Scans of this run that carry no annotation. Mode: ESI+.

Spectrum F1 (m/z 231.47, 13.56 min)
<peaks>
- 213.092 (100)
- 185.182 (41)
- 145.005 (33)
- 203.183 (28)
- 189.098 (20)
- 161.038 (15)
- 147.025 (15)
- 175.111 (12)
- 173.099 (11)
- 157.105 (9)
- 195.067 (9)
- 143.053 (6)
- 131.038 (5)
- 187.149 (5)
- 108.993 (4)
- 135.167 (4)
- 163.052 (4)
- 121.059 (4)
- 137.029 (4)
- 107.051 (3)
- 149.127 (3)
- 159.143 (3)
- 186.190 (3)
- 177.138 (3)
- 188.224 (2)
- 95.054 (2)
- 119.072 (2)
</peaks>

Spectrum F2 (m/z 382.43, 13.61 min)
<peaks>
- 364.266 (100)
- 251.281 (28)
- 267.078 (28)
- 285.012 (28)
- 250.136 (24)
- 365.422 (19)
- 266.116 (14)
- 169.169 (12)
- 268.168 (10)
- 170.003 (8)
- 286.056 (6)
- 269.182 (5)
- 151.143 (5)
- 116.130 (4)
- 300.062 (4)
- 233.287 (3)
- 351.141 (3)
- 152.171 (3)
- 245.276 (3)
- 347.165 (2)
- 299.351 (2)
- 297.765 (2)
- 348.295 (2)
- 356.771 (2)
- 272.838 (2)
</peaks>

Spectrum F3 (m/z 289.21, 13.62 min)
<peaks>
- 243.205 (100)
- 270.992 (27)
- 214.124 (8)
- 261.126 (7)
- 209.152 (5)
- 186.196 (5)
- 176.943 (4)
- 174.935 (4)
- 196.102 (3)
- 217.255 (2)
- 180.064 (2)
</peaks>

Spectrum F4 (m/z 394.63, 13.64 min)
<peaks>
- 377.823 (100)
- 361.819 (55)
- 170.116 (41)
- 187.958 (28)
- 189.087 (27)
- 205.106 (17)
- 206.264 (13)
- 227.023 (10)
- 378.760 (6)
- 200.200 (6)
- 171.017 (6)
- 190.178 (6)
- 364.833 (5)
- 138.039 (5)
- 292.716 (5)
- 309.869 (4)
- 384.655 (4)
- 199.184 (4)
- 280.786 (4)
- 207.041 (3)
- 358.128 (3)
- 372.184 (3)
- 157.115 (3)
- 356.985 (3)
- 186.106 (2)
- 379.380 (2)
</peaks>

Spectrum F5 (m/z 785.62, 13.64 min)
<peaks>
- 753.432 (100)
- 559.195 (92)
- 374.071 (12)
- 658.393 (2)
</peaks>

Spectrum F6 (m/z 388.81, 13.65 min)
<peaks>
- 372.298 (100)
- 356.127 (27)
- 190.046 (22)
- 207.023 (17)
- 189.070 (11)
- 208.121 (8)
- 371.335 (8)
- 205.065 (7)
- 303.937 (6)
- 190.968 (6)
- 187.957 (6)
- 212.956 (5)
- 206.031 (5)
- 214.114 (5)
- 373.440 (5)
- 309.215 (4)
- 331.097 (4)
- 192.184 (3)
- 356.942 (3)
- 375.803 (2)
- 345.358 (2)
- 170.991 (2)
</peaks>

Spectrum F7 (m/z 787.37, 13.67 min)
<peaks>
- 754.454 (100)
- 560.225 (82)
- 559.214 (30)
- 755.439 (14)
- 561.190 (10)
- 374.112 (8)
- 375.119 (7)
- 659.358 (2)
</peaks>

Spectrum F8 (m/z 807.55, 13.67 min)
<peaks>
- 749.403 (100)
- 690.448 (55)
- 750.464 (40)
- 691.475 (21)
- 549.468 (16)
- 547.513 (14)
- 581.435 (13)
- 775.495 (13)
- 701.504 (9)
- 685.522 (8)
- 550.411 (8)
- 708.503 (6)
- 722.605 (6)
- 548.687 (6)
- 776.590 (5)
- 706.472 (5)
- 480.328 (4)
- 582.432 (3)
- 702.624 (3)
- 686.667 (3)
- 545.479 (3)
- 734.530 (3)
- 764.502 (2)
- 707.673 (2)
- 658.471 (2)
- 723.690 (2)
- 520.433 (2)
- 762.432 (2)
</peaks>

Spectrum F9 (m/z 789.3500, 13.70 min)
<peaks>
- 756.496 (100)
- 562.195 (77)
- 561.219 (47)
- 560.343 (21)
- 757.519 (20)
- 755.810 (20)
- 563.319 (10)
- 376.023 (10)
- 377.169 (6)
- 559.310 (4)
- 375.033 (3)
- 373.944 (2)
- 754.322 (2)
</peaks>

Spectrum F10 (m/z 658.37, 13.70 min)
<peaks>
- 555.174 (100)
- 626.201 (74)
- 459.241 (12)
- 205.078 (11)
- 527.969 (8)
- 572.757 (6)
- 550.660 (5)
- 556.591 (5)
- 491.200 (5)
- 627.441 (5)
- 526.816 (5)
- 559.321 (4)
- 549.602 (4)
- 640.132 (4)
- 642.611 (4)
- 568.109 (3)
- 541.192 (3)
- 188.173 (3)
- 612.507 (3)
- 492.270 (3)
- 587.290 (2)
- 630.635 (2)
- 594.582 (2)
</peaks>

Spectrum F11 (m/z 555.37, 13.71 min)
<peaks>
- 496.312 (100)
- 546.043 (61)
- 464.179 (17)
- 546.715 (9)
- 537.474 (8)
- 323.943 (6)
- 457.508 (6)
- 380.915 (6)
- 292.084 (6)
- 205.039 (5)
- 497.603 (5)
- 439.799 (4)
- 227.963 (3)
- 428.767 (3)
- 532.974 (3)
- 187.883 (3)
- 523.338 (3)
- 441.087 (3)
- 170.024 (3)
- 275.165 (3)
- 475.252 (3)
- 243.902 (2)
- 470.035 (2)
- 260.176 (2)
- 356.346 (2)
- 230.016 (2)
- 263.080 (2)
- 509.422 (2)
</peaks>

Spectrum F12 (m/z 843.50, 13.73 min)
<peaks>
- 807.375 (100)
- 807.988 (24)
- 800.537 (23)
- 753.283 (20)
- 825.447 (20)
- 810.122 (20)
- 785.975 (19)
- 513.005 (18)
- 727.331 (16)
- 559.290 (12)
- 703.935 (11)
- 592.244 (10)
- 793.057 (8)
- 589.747 (7)
- 603.242 (6)
- 799.689 (6)
- 787.101 (5)
</peaks>

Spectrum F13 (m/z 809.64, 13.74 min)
<peaks>
- 750.537 (100)
- 691.552 (52)
- 751.453 (51)
- 749.636 (25)
- 692.482 (24)
- 550.398 (17)
- 690.751 (16)
- 776.489 (14)
- 548.527 (13)
- 752.521 (13)
- 582.380 (12)
- 549.469 (10)
- 686.580 (9)
- 547.595 (9)
- 709.498 (8)
- 551.409 (8)
- 702.516 (8)
- 723.619 (7)
- 777.530 (7)
- 693.444 (6)
- 583.425 (6)
- 581.434 (5)
- 703.488 (5)
- 687.539 (4)
- 707.499 (4)
- 735.541 (4)
- 710.563 (3)
- 765.430 (3)
</peaks>

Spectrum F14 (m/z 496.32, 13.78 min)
<peaks>
- 464.218 (100)
- 292.285 (63)
- 260.122 (35)
- 465.309 (12)
- 478.414 (8)
- 208.234 (8)
- 232.280 (8)
- 410.927 (5)
- 291.685 (5)
- 446.435 (4)
- 356.308 (3)
- 416.140 (3)
- 328.903 (3)
- 438.320 (3)
- 258.159 (3)
- 189.127 (3)
- 315.343 (3)
- 187.984 (3)
- 436.785 (2)
- 428.368 (2)
- 351.065 (2)
- 147.064 (2)
- 395.814 (2)
</peaks>

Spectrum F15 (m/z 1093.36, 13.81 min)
<peaks>
- 1049.400 (100)
- 1075.314 (83)
- 976.311 (74)
- 1048.493 (62)
- 1074.309 (42)
- 1050.352 (38)
- 1005.320 (38)
- 1076.466 (35)
- 975.312 (33)
- 977.275 (30)
- 994.255 (22)
- 737.394 (20)
- 740.302 (19)
- 932.307 (19)
- 1031.355 (18)
- 1004.284 (18)
- 738.367 (15)
- 1006.488 (12)
- 823.350 (11)
- 933.410 (11)
- 993.286 (11)
- 719.427 (11)
- 958.301 (11)
- 931.459 (10)
- 1030.343 (10)
- 1032.464 (9)
- 1047.586 (8)
- 639.281 (8)
</peaks>

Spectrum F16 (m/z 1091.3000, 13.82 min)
<peaks>
- 1047.329 (100)
- 1073.345 (81)
- 974.265 (78)
- 1048.350 (41)
- 1003.301 (33)
- 975.265 (29)
- 1074.351 (28)
- 930.272 (25)
- 738.311 (22)
- 1029.337 (21)
- 992.276 (21)
- 737.371 (19)
- 1004.460 (14)
- 719.326 (13)
- 821.317 (11)
- 637.248 (11)
- 956.255 (9)
- 993.318 (8)
- 1030.426 (8)
- 931.330 (8)
- 886.225 (7)
- 1055.246 (6)
- 720.335 (6)
- 459.324 (5)
- 1056.275 (4)
- 985.351 (4)
- 948.307 (4)
- 691.407 (4)
</peaks>

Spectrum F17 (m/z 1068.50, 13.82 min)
<peaks>
- 1051.382 (100)
- 659.152 (58)
- 760.283 (37)
- 843.131 (35)
- 675.110 (29)
- 930.303 (24)
- 1049.612 (24)
- 825.257 (23)
- 703.459 (15)
- 564.387 (12)
- 903.457 (10)
- 1050.735 (10)
- 1025.564 (9)
- 900.365 (8)
- 1013.883 (7)
- 781.468 (7)
- 826.273 (7)
- 1055.853 (7)
- 785.900 (6)
- 641.160 (5)
- 758.291 (5)
- 823.485 (4)
- 769.975 (4)
- 486.365 (4)
- 699.668 (3)
- 714.000 (3)
- 362.236 (3)
- 701.528 (3)
</peaks>

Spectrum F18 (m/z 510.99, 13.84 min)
<peaks>
- 475.028 (100)
- 348.983 (63)
- 363.301 (50)
- 391.362 (38)
- 492.035 (37)
- 313.225 (35)
- 415.472 (31)
- 457.225 (27)
- 478.248 (26)
- 243.798 (24)
- 368.788 (20)
- 304.153 (18)
- 484.155 (16)
- 421.278 (16)
- 467.147 (16)
- 472.675 (16)
- 494.498 (14)
- 393.389 (14)
- 287.164 (13)
- 330.116 (13)
- 479.411 (12)
- 331.397 (12)
- 364.770 (11)
- 493.854 (11)
- 307.354 (9)
- 273.101 (8)
- 378.130 (7)
- 349.669 (4)
</peaks>

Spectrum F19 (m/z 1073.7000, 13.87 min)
<peaks>
- 1056.111 (100)
- 956.000 (92)
- 663.388 (82)
- 975.194 (74)
- 957.350 (62)
- 1055.391 (62)
- 1029.204 (50)
- 974.364 (38)
- 720.398 (36)
- 824.100 (36)
- 937.940 (34)
- 956.723 (33)
- 1030.287 (33)
- 719.575 (32)
- 1045.332 (30)
- 537.997 (30)
- 661.960 (29)
- 1026.959 (25)
- 804.233 (25)
- 637.071 (21)
- 835.253 (21)
- 950.341 (20)
- 913.034 (18)
- 984.871 (18)
- 703.981 (18)
- 930.637 (15)
- 1046.270 (15)
- 1031.118 (15)
</peaks>

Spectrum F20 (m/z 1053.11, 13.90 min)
<peaks>
- 883.157 (100)
- 884.209 (97)
- 1035.186 (74)
- 500.096 (58)
- 1034.166 (58)
- 499.059 (49)
- 436.963 (37)
- 498.006 (33)
- 882.186 (24)
- 616.927 (22)
- 583.144 (20)
- 811.101 (17)
- 582.149 (17)
- 765.139 (14)
- 810.248 (13)
- 438.132 (13)
- 953.053 (13)
- 783.099 (12)
- 419.312 (10)
- 954.093 (8)
- 936.320 (8)
- 764.232 (7)
- 580.986 (7)
- 614.905 (6)
- 698.785 (6)
- 840.161 (5)
- 782.104 (5)
- 781.178 (5)
</peaks>

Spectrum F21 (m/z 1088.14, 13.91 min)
<peaks>
- 554.304 (100)
- 1063.422 (38)
- 734.348 (35)
- 778.014 (33)
- 722.286 (28)
- 1045.568 (23)
- 823.099 (23)
- 1064.458 (21)
- 545.144 (20)
- 695.104 (18)
- 1069.332 (17)
- 640.504 (15)
- 639.339 (13)
- 1051.313 (12)
- 761.433 (12)
- 676.391 (10)
- 1032.386 (9)
- 918.338 (9)
- 799.129 (9)
- 962.422 (9)
- 498.131 (8)
- 1043.237 (8)
- 718.133 (8)
- 499.366 (8)
- 571.257 (8)
- 735.254 (7)
- 437.074 (7)
- 791.199 (7)
</peaks>

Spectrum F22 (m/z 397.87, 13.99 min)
<peaks>
- 339.203 (100)
- 343.999 (75)
- 322.402 (49)
- 252.956 (34)
- 378.850 (31)
- 380.242 (30)
- 340.142 (27)
- 296.172 (23)
- 282.312 (22)
- 244.866 (22)
- 313.004 (21)
- 345.785 (21)
- 379.465 (21)
- 252.175 (21)
- 321.217 (20)
- 356.129 (16)
- 283.167 (16)
- 340.785 (12)
- 362.130 (12)
- 323.985 (12)
- 213.943 (12)
- 300.987 (12)
- 337.147 (12)
- 142.919 (11)
- 267.256 (11)
- 235.256 (11)
- 285.129 (10)
- 181.998 (9)
</peaks>

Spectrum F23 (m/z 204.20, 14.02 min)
<peaks>
- 85.868 (100)
- 176.075 (42)
- 104.995 (15)
- 186.021 (15)
- 175.054 (9)
- 98.008 (6)
- 174.124 (2)
</peaks>

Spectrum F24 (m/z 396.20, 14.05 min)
<peaks>
- 170.083 (100)
- 378.431 (80)
- 190.117 (76)
- 207.147 (71)
- 362.785 (66)
- 138.989 (44)
- 207.917 (42)
- 191.144 (41)
- 310.766 (40)
- 226.843 (36)
- 172.189 (35)
- 282.047 (32)
- 380.376 (32)
- 316.029 (30)
- 360.172 (30)
- 138.042 (28)
- 374.273 (27)
- 321.287 (27)
- 298.066 (26)
- 364.389 (26)
- 206.132 (26)
- 352.221 (25)
- 209.027 (25)
- 358.235 (24)
- 373.305 (22)
- 264.124 (21)
- 319.891 (21)
- 187.898 (19)
</peaks>

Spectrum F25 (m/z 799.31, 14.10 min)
<peaks>
- 767.405 (100)
- 559.223 (85)
- 374.224 (12)
- 672.494 (3)
</peaks>

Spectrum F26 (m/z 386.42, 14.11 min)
<peaks>
- 370.364 (100)
- 188.124 (52)
- 204.966 (48)
- 354.236 (28)
- 369.692 (14)
- 170.118 (7)
- 213.187 (7)
- 374.174 (6)
- 280.115 (6)
- 206.042 (6)
- 226.894 (5)
- 189.098 (4)
- 368.336 (3)
- 264.732 (2)
- 371.961 (2)
- 154.079 (2)
- 227.858 (2)
- 199.028 (2)
- 327.160 (2)
- 229.031 (2)
- 138.098 (2)
</peaks>

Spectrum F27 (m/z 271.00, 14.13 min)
<peaks>
- 253.110 (100)
- 229.155 (89)
- 211.038 (34)
- 256.100 (23)
- 242.724 (23)
- 133.924 (19)
- 239.252 (15)
- 212.093 (14)
- 163.039 (13)
- 243.866 (11)
- 241.100 (11)
- 192.873 (10)
- 256.808 (8)
- 157.837 (7)
- 224.265 (7)
- 199.153 (7)
- 104.023 (6)
- 197.157 (6)
- 81.021 (6)
- 156.944 (5)
- 262.236 (5)
- 104.980 (5)
- 254.105 (5)
- 180.176 (4)
- 255.006 (4)
- 158.930 (3)
- 184.126 (3)
- 153.183 (2)
</peaks>

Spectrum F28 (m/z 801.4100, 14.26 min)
<peaks>
- 768.373 (100)
- 560.214 (85)
- 559.213 (38)
- 769.447 (34)
- 561.293 (16)
- 374.099 (10)
- 375.087 (6)
- 658.302 (3)
- 740.321 (3)
- 376.142 (2)
</peaks>

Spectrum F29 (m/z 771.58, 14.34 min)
<peaks>
- 739.433 (100)
- 559.234 (50)
- 545.224 (14)
- 374.010 (7)
- 360.145 (6)
- 741.800 (4)
- 658.284 (4)
- 655.516 (2)
- 740.472 (2)
- 753.266 (2)
</peaks>

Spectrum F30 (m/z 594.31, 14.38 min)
<peaks>
- 559.132 (100)
- 577.226 (71)
- 351.252 (38)
- 259.194 (25)
- 585.073 (10)
- 576.472 (9)
- 573.289 (7)
- 241.176 (7)
- 584.067 (6)
- 526.283 (5)
- 333.216 (4)
- 549.177 (4)
- 575.497 (3)
- 562.216 (3)
- 198.966 (3)
- 368.970 (3)
- 571.779 (3)
- 533.267 (2)
- 466.998 (2)
</peaks>

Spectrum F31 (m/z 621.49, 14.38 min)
<peaks>
- 270.983 (100)
- 345.073 (39)
- 603.256 (10)
- 198.996 (8)
- 289.027 (7)
- 272.087 (6)
- 473.297 (6)
- 525.243 (5)
- 513.216 (5)
- 565.216 (4)
- 253.018 (4)
- 604.372 (4)
- 241.060 (3)
- 417.167 (3)
- 346.207 (3)
- 321.295 (3)
- 211.014 (2)
</peaks>

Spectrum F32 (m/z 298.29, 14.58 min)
<peaks>
- 135.005 (100)
- 167.057 (13)
- 151.048 (11)
- 93.017 (11)
- 168.985 (9)
- 106.978 (4)
- 117.016 (4)
- 90.951 (4)
- 266.322 (3)
</peaks>

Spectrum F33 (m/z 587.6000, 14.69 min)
<peaks>
- 470.816 (100)
- 469.138 (77)
- 570.063 (63)
- 353.247 (27)
- 567.438 (25)
- 577.903 (24)
- 528.988 (24)
- 569.014 (22)
- 346.299 (19)
- 555.232 (18)
- 420.787 (16)
- 524.152 (14)
- 411.447 (14)
- 379.324 (13)
- 455.794 (13)
- 362.358 (12)
- 412.494 (12)
- 355.214 (11)
- 523.342 (11)
- 486.354 (11)
- 552.263 (10)
- 530.062 (9)
- 439.968 (8)
- 556.403 (8)
- 502.749 (7)
- 270.152 (7)
- 471.986 (7)
- 560.308 (6)
</peaks>

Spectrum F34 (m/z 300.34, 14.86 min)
<peaks>
- 134.992 (100)
- 152.964 (23)
- 268.204 (23)
- 136.034 (20)
- 92.955 (13)
- 137.046 (11)
- 170.938 (10)
- 167.000 (9)
- 116.997 (7)
- 90.928 (6)
- 106.950 (6)
- 152.028 (6)
- 151.061 (4)
- 93.923 (3)
- 169.070 (3)
- 143.065 (3)
- 157.974 (3)
- 170.076 (2)
</peaks>

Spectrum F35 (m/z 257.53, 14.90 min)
<peaks>
- 87.996 (100)
- 239.165 (79)
- 229.200 (55)
- 198.930 (54)
- 212.267 (34)
- 227.076 (28)
- 242.158 (24)
- 240.273 (22)
- 211.211 (17)
- 201.143 (16)
- 165.212 (16)
- 174.042 (15)
- 88.949 (15)
- 183.067 (15)
- 198.246 (14)
- 101.983 (14)
- 179.210 (13)
- 244.063 (13)
- 184.191 (12)
- 203.156 (12)
- 146.035 (10)
- 249.923 (8)
- 151.974 (8)
- 172.061 (8)
- 169.166 (7)
- 155.045 (7)
- 222.161 (6)
- 144.068 (6)
</peaks>

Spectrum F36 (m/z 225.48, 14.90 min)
<peaks>
- 107.871 (100)
- 207.000 (41)
- 197.189 (15)
- 189.124 (14)
- 147.184 (9)
- 208.105 (8)
- 94.982 (6)
- 169.106 (5)
- 183.208 (5)
- 143.126 (5)
- 110.993 (4)
- 211.146 (4)
- 180.100 (4)
- 137.085 (4)
- 101.050 (4)
- 127.069 (3)
- 202.817 (3)
- 133.936 (3)
- 178.979 (3)
- 125.139 (2)
- 69.973 (2)
- 149.156 (2)
- 85.109 (2)
</peaks>

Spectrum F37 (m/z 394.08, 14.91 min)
<peaks>
- 377.454 (100)
- 187.942 (59)
- 361.404 (56)
- 170.121 (54)
- 205.039 (34)
- 226.986 (19)
- 138.049 (12)
- 384.352 (11)
- 362.676 (8)
- 186.055 (5)
- 189.028 (4)
- 171.222 (4)
- 228.035 (3)
- 372.273 (3)
- 385.270 (3)
- 376.221 (3)
- 207.121 (3)
- 360.715 (2)
- 280.070 (2)
- 356.158 (2)
</peaks>

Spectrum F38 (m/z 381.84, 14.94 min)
<peaks>
- 284.156 (100)
- 266.170 (21)
- 285.147 (17)
- 232.131 (11)
- 151.056 (9)
- 168.987 (9)
- 363.176 (9)
- 115.930 (6)
- 186.036 (5)
- 135.045 (3)
- 267.058 (3)
- 364.356 (2)
</peaks>

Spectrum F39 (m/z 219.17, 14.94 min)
<peaks>
- 190.904 (100)
- 175.077 (29)
- 130.927 (29)
- 177.112 (29)
- 163.044 (25)
- 201.209 (18)
- 111.953 (17)
- 133.962 (16)
- 161.062 (11)
- 104.966 (9)
- 124.929 (9)
- 192.147 (9)
- 112.962 (8)
- 105.954 (6)
- 135.168 (6)
- 147.145 (4)
- 114.156 (4)
- 137.168 (4)
- 196.019 (4)
- 145.027 (4)
- 164.998 (3)
- 121.067 (3)
- 115.944 (2)
- 213.920 (2)
- 173.085 (2)
- 97.001 (2)
- 189.034 (2)
- 109.056 (2)
</peaks>

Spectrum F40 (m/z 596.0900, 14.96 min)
<peaks>
- 579.056 (100)
- 561.353 (100)
- 369.180 (63)
- 261.093 (36)
- 577.488 (25)
- 563.287 (24)
- 243.233 (19)
- 558.992 (18)
- 578.416 (17)
- 352.995 (16)
- 337.116 (11)
- 537.569 (10)
- 507.145 (8)
- 464.424 (8)
- 511.625 (8)
- 270.964 (8)
- 560.145 (7)
- 447.758 (7)
- 353.806 (7)
- 538.887 (6)
- 493.138 (6)
- 334.961 (5)
- 427.495 (5)
- 409.083 (5)
- 525.989 (5)
- 546.099 (5)
- 579.666 (5)
- 563.936 (5)
</peaks>

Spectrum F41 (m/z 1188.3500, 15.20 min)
<peaks>
- 1059.361 (100)
- 880.364 (27)
- 898.322 (19)
- 1041.399 (6)
- 827.455 (4)
- 1170.378 (3)
- 809.421 (3)
- 1042.559 (3)
</peaks>

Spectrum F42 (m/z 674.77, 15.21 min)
<peaks>
- 512.384 (100)
- 511.463 (25)
- 513.412 (20)
- 639.391 (18)
- 656.433 (11)
- 589.487 (10)
- 595.432 (7)
- 546.015 (7)
- 422.340 (7)
- 642.248 (7)
- 373.022 (6)
- 657.262 (5)
- 567.399 (5)
- 559.208 (5)
- 355.273 (5)
- 558.254 (4)
- 418.676 (3)
- 393.830 (3)
- 483.298 (3)
- 433.328 (3)
- 646.279 (3)
- 440.540 (3)
- 588.831 (2)
- 583.292 (2)
</peaks>

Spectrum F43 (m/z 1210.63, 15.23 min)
<peaks>
- 1083.507 (100)
- 1084.689 (52)
- 1166.579 (38)
- 706.390 (20)
- 1167.689 (20)
- 1192.612 (17)
- 879.457 (12)
- 1193.686 (11)
- 579.368 (9)
- 892.449 (9)
- 880.519 (7)
- 965.492 (6)
- 707.514 (6)
- 981.657 (5)
- 1051.520 (5)
- 527.407 (5)
- 642.417 (4)
- 1039.511 (4)
- 580.408 (4)
- 893.522 (3)
- 624.277 (3)
- 1052.499 (3)
- 483.349 (3)
- 966.502 (3)
- 1040.713 (3)
- 1065.472 (3)
- 821.474 (3)
- 528.446 (2)
</peaks>

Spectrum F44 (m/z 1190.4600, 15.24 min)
<peaks>
- 1060.500 (100)
- 1059.854 (49)
- 881.405 (28)
- 899.426 (22)
- 898.474 (13)
- 880.399 (11)
- 1061.501 (8)
- 1042.404 (5)
- 1043.381 (5)
- 1171.473 (4)
- 828.373 (4)
- 810.541 (3)
- 1172.441 (3)
- 882.333 (3)
- 827.389 (2)
</peaks>

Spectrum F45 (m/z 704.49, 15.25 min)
<peaks>
- 685.362 (100)
- 686.446 (45)
- 667.341 (33)
- 668.350 (15)
- 649.248 (3)
</peaks>

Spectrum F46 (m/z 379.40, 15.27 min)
<peaks>
- 295.189 (100)
- 282.032 (75)
- 361.208 (39)
- 264.167 (38)
- 238.172 (28)
- 240.148 (23)
- 370.719 (9)
- 164.139 (5)
- 198.085 (4)
- 167.057 (4)
</peaks>

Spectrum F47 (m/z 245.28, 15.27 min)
<peaks>
- 213.167 (100)
- 185.134 (85)
- 175.032 (85)
- 227.177 (50)
- 159.098 (49)
- 195.093 (30)
- 212.033 (23)
- 217.163 (22)
- 156.844 (20)
- 202.903 (19)
- 151.115 (14)
- 171.211 (12)
- 161.163 (11)
- 177.128 (11)
- 169.081 (9)
- 173.184 (7)
- 165.013 (7)
- 119.054 (7)
- 129.054 (7)
- 132.974 (5)
- 145.156 (5)
- 198.029 (4)
- 148.089 (4)
- 230.056 (4)
- 170.140 (4)
- 171.959 (4)
- 125.049 (3)
- 201.121 (3)
</peaks>

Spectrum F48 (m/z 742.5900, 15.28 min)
<peaks>
- 421.193 (100)
- 621.421 (94)
- 639.497 (41)
- 622.508 (27)
- 380.162 (20)
- 593.494 (17)
- 422.243 (17)
- 542.297 (16)
- 524.329 (14)
- 724.413 (13)
- 640.548 (13)
- 352.318 (7)
- 594.590 (7)
- 377.391 (6)
- 543.283 (6)
- 381.346 (5)
- 725.584 (5)
- 393.403 (5)
- 708.429 (4)
- 439.376 (3)
- 353.352 (3)
- 709.516 (2)
- 283.327 (2)
- 625.316 (2)
</peaks>

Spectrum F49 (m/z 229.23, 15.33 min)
<peaks>
- 151.059 (100)
- 211.200 (76)
- 201.094 (57)
- 187.089 (47)
- 159.066 (44)
- 183.140 (40)
- 212.181 (24)
- 143.146 (23)
- 202.176 (22)
- 157.136 (21)
- 173.148 (19)
- 154.975 (14)
- 131.037 (14)
- 89.078 (13)
- 123.058 (13)
- 217.998 (13)
- 174.883 (12)
- 107.888 (11)
- 88.016 (9)
- 168.938 (9)
- 134.863 (8)
- 105.032 (8)
- 149.119 (7)
- 203.147 (7)
- 145.183 (6)
- 194.165 (6)
- 109.043 (6)
- 95.031 (6)
</peaks>

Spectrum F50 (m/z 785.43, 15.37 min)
<peaks>
- 753.468 (100)
- 559.126 (92)
- 725.543 (31)
- 374.182 (13)
- 727.574 (9)
- 540.136 (5)
- 767.552 (4)
- 749.072 (4)
- 668.829 (3)
- 701.505 (3)
- 667.188 (2)
- 365.197 (2)
- 583.288 (2)
</peaks>

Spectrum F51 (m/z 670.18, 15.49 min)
<peaks>
- 652.327 (100)
- 634.296 (32)
- 340.235 (31)
- 616.611 (7)
- 611.715 (5)
- 226.798 (4)
- 639.219 (4)
- 585.333 (4)
- 331.289 (3)
- 381.089 (2)
</peaks>

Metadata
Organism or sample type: Hyalidium penicilliforme
Mass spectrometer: LTQ Advantage Max spectrometer
Method: LTQ Advantage Max
Study: Cyanobacteria, Hyalidium penicilliforme
